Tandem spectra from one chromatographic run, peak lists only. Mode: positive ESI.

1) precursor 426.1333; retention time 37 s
BIG PEAKS	160.042 189.068 323.106
MID-SIZE PEAKS	107.049 255.042 305.092 349.082
SMALL PEAKS	110.070 113.070 114.038 122.061 143.067 161.044 162.055 183.062 190.071 211.052 231.083 240.039 243.044 277.099 285.070 322.094 324.106 331.072 350.091 351.082

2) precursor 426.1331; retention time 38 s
BIG PEAKS	160.041 189.069 323.106 349.083
MID-SIZE PEAKS	107.049 324.106
SMALL PEAKS	114.035 133.028 161.044 162.037 190.071 191.076 225.124 234.020 243.043 255.048 277.093 278.089 285.072 303.078 305.101 331.073 350.096 351.079

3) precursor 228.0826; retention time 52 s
BIG PEAKS	114.036 122.060 148.075
MID-SIZE PEAKS	87.025 107.050 119.049 123.066 134.059 146.060 160.041 163.086 173.070 180.065
SMALL PEAKS	70.066 95.048 133.028 133.053 135.058 139.022 147.063 149.069 153.064 155.082 161.070 174.058 189.069 198.091 217.061

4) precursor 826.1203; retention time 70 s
BIG PEAKS	622.030
MID-SIZE PEAKS	188.071 205.097 623.032
SMALL PEAKS	118.066 146.063 189.076 624.036

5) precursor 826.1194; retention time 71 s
BIG PEAKS	188.070 622.030
MID-SIZE PEAKS	205.093 623.037
SMALL PEAKS	138.058 146.061 189.073 204.087

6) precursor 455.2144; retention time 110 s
BIG PEAKS	195.076 223.070
MID-SIZE PEAKS	116.071 224.075
SMALL PEAKS	166.087 196.081 232.142 245.152 294.137 322.138

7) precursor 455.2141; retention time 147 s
BIG PEAKS	195.077 223.070
MID-SIZE PEAKS	116.069 224.074 294.142
SMALL PEAKS	122.061 161.071 177.052 196.077 213.085 232.144 295.146 322.140 352.655

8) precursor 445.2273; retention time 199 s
BIG PEAKS	184.089 216.137
MID-SIZE PEAKS	185.098 217.140 401.236
SMALL PEAKS	86.094 110.070 116.069 125.017 136.074 159.093 160.041 186.094 187.099 188.103 201.116 202.119 203.127 215.143 220.138 271.055 296.122 342.167 343.170 345.076 349.091 351.017 402.240

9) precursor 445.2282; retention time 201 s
BIG PEAKS	184.089 216.137
MID-SIZE PEAKS	185.098 186.101 188.104 201.113 202.122 217.140 401.237
SMALL PEAKS	129.103 159.090 187.145 215.130 220.129 235.116 294.036 342.159 402.231 403.237

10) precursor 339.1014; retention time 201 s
BIG PEAKS	121.028 128.052 202.122
MID-SIZE PEAKS	122.032 174.060
SMALL PEAKS	87.026 88.029 129.053 178.052 203.126 216.136 218.148 271.060 293.093

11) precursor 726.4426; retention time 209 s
BIG PEAKS	526.323
MID-SIZE PEAKS	255.063 296.153 527.329
SMALL PEAKS	136.076 173.096 215.138 235.109 298.178 378.989 386.206 429.271 462.237 528.325

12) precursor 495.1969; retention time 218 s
BIG PEAKS	120.080 233.162 241.098 255.114 283.107 301.116
MID-SIZE PEAKS	86.098 256.114 261.159 284.109 445.160
SMALL PEAKS	121.088 134.084 136.078 181.050 215.139 219.149 227.118 242.096 257.130 285.082 294.240 302.122 315.136 446.164

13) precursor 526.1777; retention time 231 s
BIG PEAKS	485.151 503.162
MID-SIZE PEAKS	387.185 486.149 504.165 505.163
SMALL PEAKS	271.059 343.012 345.027 358.976 360.996 361.023 363.033 375.179 379.033 382.014 384.024 388.182 388.965 405.189 406.973 423.206 424.987 442.997 463.972 467.142 487.148 521.166

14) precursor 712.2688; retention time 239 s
BIG PEAKS	550.216 712.268
MID-SIZE PEAKS	551.217
SMALL PEAKS	148.005 201.124 231.142 255.064 256.070 274.041 283.040 299.136 409.239 410.236 429.237 498.231 499.229 516.245 532.198 534.249 535.256 536.251 552.221 553.221 568.226 569.225 572.286 696.290

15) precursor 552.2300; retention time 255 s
BIG PEAKS	552.230
MID-SIZE PEAKS	148.003 411.249 500.247 518.253 534.210 536.267
SMALL PEAKS	126.023 196.023 218.008 228.027 230.041 253.195 255.215 271.213 393.244 519.252 537.260 549.335

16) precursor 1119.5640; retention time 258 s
BIG PEAKS	205.071 421.346 439.356
MID-SIZE PEAKS	127.038 141.020 145.047 169.048 187.061 206.074 241.068 319.102 337.113 440.356 457.366
SMALL PEAKS	85.028 109.028 133.048 247.082 283.082 301.093 403.341 422.351 423.358 441.364 458.372 597.379 615.388 633.408

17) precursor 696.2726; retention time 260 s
BIG PEAKS	696.273
MID-SIZE PEAKS	534.220
SMALL PEAKS	148.004 500.251 501.251 516.210 518.256 519.256 520.253 535.223 536.224 555.299 576.234 680.303 681.316

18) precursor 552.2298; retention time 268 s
BIG PEAKS	552.231
SMALL PEAKS	271.062 363.035 411.254 432.267 487.162 516.210 534.219 535.217 536.254

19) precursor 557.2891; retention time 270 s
BIG PEAKS	554.245 555.248
MID-SIZE PEAKS	148.004 498.212 557.287
SMALL PEAKS	126.023 144.102 288.196 373.198 396.180 413.271 428.209 432.276 499.211 500.221 516.226 518.230 520.273 521.269 536.237 537.236 538.277

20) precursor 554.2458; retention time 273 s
BIG PEAKS	554.246
MID-SIZE PEAKS	536.237
SMALL PEAKS	500.217 518.226 519.229 537.240 538.241

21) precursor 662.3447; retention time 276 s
BIG PEAKS	462.267
MID-SIZE PEAKS	337.253 463.270 480.277
SMALL PEAKS	126.022 208.063 213.163 227.179 241.195 319.242 338.256 355.264 464.269 481.282

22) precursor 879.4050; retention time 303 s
BIG PEAKS	833.403 851.412 879.406
MID-SIZE PEAKS	219.016 275.006 293.019 317.019 335.027 439.353 657.370 675.380 689.363 703.373 713.358 714.367 773.383 815.395 834.389 852.416
SMALL PEAKS	201.006 377.040 569.310 639.358 658.377 671.351 704.372 707.378 816.397

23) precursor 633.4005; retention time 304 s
BIG PEAKS	191.178 203.178
MID-SIZE PEAKS	189.161 217.194 249.182 439.360
SMALL PEAKS	147.118 149.132 175.145 179.104 192.181 201.162 204.179 205.195 235.167 250.187 393.338 440.359 631.342

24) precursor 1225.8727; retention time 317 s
BIG PEAKS	355.263 373.274
MID-SIZE PEAKS	356.266 374.277 817.583 818.587
SMALL PEAKS	375.280 391.284 781.563 799.572 800.575 819.590

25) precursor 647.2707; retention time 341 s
BIG PEAKS	299.138 647.271
MID-SIZE PEAKS	300.141 441.168 443.179
SMALL PEAKS	115.039 190.085 205.098 207.108 255.113 271.108 271.142 273.121 281.129 285.120 286.132 287.140 301.120 326.130 327.134 329.151 331.126 383.163 411.149 413.167 442.173 444.186 516.221

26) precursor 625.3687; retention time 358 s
BIG PEAKS	622.028
MID-SIZE PEAKS	540.005 623.031
SMALL PEAKS	393.971 415.974 455.988 475.993 477.988 541.006 558.018

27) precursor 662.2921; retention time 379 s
BIG PEAKS	313.154
MID-SIZE PEAKS	255.112 314.157 341.149 455.178 457.197 662.287
SMALL PEAKS	115.039 190.085 205.097 281.127 283.109 298.127 299.102 299.138 300.144 301.150 311.140 315.133 329.147 331.129 383.165 425.172 427.188 456.186 458.197 529.244 530.240

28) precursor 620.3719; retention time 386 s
BIG PEAKS	540.006 558.018
MID-SIZE PEAKS	331.952 393.970 413.976 415.972 455.985 475.993 477.988 541.008
SMALL PEAKS	125.991 267.938 269.936 287.951 289.944 290.925 292.920 311.949 329.956 351.961 353.954 373.962 391.974 395.965 402.300 457.984 478.989 559.018

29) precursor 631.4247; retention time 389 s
BIG PEAKS	335.188 353.198
MID-SIZE PEAKS	261.101 336.193 354.202
SMALL PEAKS	225.079 243.090 317.176 318.186 335.142 337.190 355.204 371.203 629.413 631.416

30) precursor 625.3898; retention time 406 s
BIG PEAKS	622.029
MID-SIZE PEAKS	540.007 623.032
SMALL PEAKS	393.971 455.988 475.992 477.989 541.009 558.015 625.391

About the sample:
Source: Acinonyx jubatus
Instrument: maXis
Study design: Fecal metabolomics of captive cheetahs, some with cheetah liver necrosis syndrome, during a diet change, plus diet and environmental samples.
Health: healthy
Treatment: Special Beef diet
Material: feces
Title: SEED - Cheetah diet / liver necrosis study
